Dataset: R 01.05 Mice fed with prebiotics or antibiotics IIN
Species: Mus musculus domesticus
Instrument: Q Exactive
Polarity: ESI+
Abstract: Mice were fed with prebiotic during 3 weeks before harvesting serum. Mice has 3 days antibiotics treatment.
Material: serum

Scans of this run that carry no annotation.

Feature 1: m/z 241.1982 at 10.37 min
241.1980, int 267
213.1673, int 33
200.2021, int 44
127.0584, int 21
116.0532, int 195
115.0574, int 42
93.0372, int 1000
81.0007, int 22
75.0268, int 389
69.0706, int 24
57.0707, int 33
55.0550, int 21

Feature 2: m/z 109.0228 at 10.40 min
87.0045, int 912
81.0703, int 417
72.9379, int 1000
71.9409, int 597
68.0504, int 501
67.0550, int 780
55.9351, int 411

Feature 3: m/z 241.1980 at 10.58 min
241.1983, int 250
213.1669, int 35
200.2008, int 267
148.1341, int 23
117.9333, int 26
116.0530, int 290
115.0573, int 29
112.9698, int 26
93.0372, int 1000
91.0442, int 23
81.0704, int 41
75.0268, int 419
69.0704, int 25
57.0707, int 48
53.9394, int 22
50.9621, int 22

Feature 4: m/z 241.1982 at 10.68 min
241.1976, int 310
213.1658, int 31
200.2009, int 159
148.9778, int 30
116.0530, int 268
115.0579, int 50
93.0372, int 1000
81.0704, int 24
75.0268, int 411
62.9904, int 44
57.0707, int 44
55.0551, int 23

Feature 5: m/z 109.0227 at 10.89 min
90.9485, int 500
87.0049, int 467
81.0705, int 479
72.9380, int 717
71.9410, int 493
68.0503, int 1000
67.0550, int 523

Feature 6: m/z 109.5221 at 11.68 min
99.1301, int 557
87.0044, int 548
82.7438, int 606
82.1683, int 571
69.1935, int 521
68.5828, int 1000
60.5660, int 457

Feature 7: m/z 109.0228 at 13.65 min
98.5121, int 359
72.9381, int 430
69.8715, int 399
68.5969, int 871
68.0503, int 1000
57.5708, int 349

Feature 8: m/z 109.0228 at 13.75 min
72.9379, int 968
68.0502, int 1000
55.9352, int 815

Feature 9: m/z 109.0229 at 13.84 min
104.4709, int 338
103.6676, int 307
102.8281, int 351
95.1816, int 339
88.5810, int 309
73.1894, int 313
72.9378, int 591
68.0503, int 1000
61.4720, int 297

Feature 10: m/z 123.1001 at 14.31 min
123.1002, int 1000
98.9441, int 7
83.0610, int 25
82.0656, int 8
82.0532, int 22
80.0587, int 6

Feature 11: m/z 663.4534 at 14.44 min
663.4540, int 874
607.3920, int 86
551.3314, int 49
495.2662, int 952
439.2033, int 755
383.1409, int 330
327.0782, int 757
307.1098, int 30
251.0468, int 86
147.1175, int 63
91.0548, int 48
68.9846, int 24
57.0708, int 1000
53.0031, int 22

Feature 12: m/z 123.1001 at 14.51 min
123.1003, int 1000
83.0612, int 16
82.0745, int 5
82.0532, int 12
79.0553, int 5
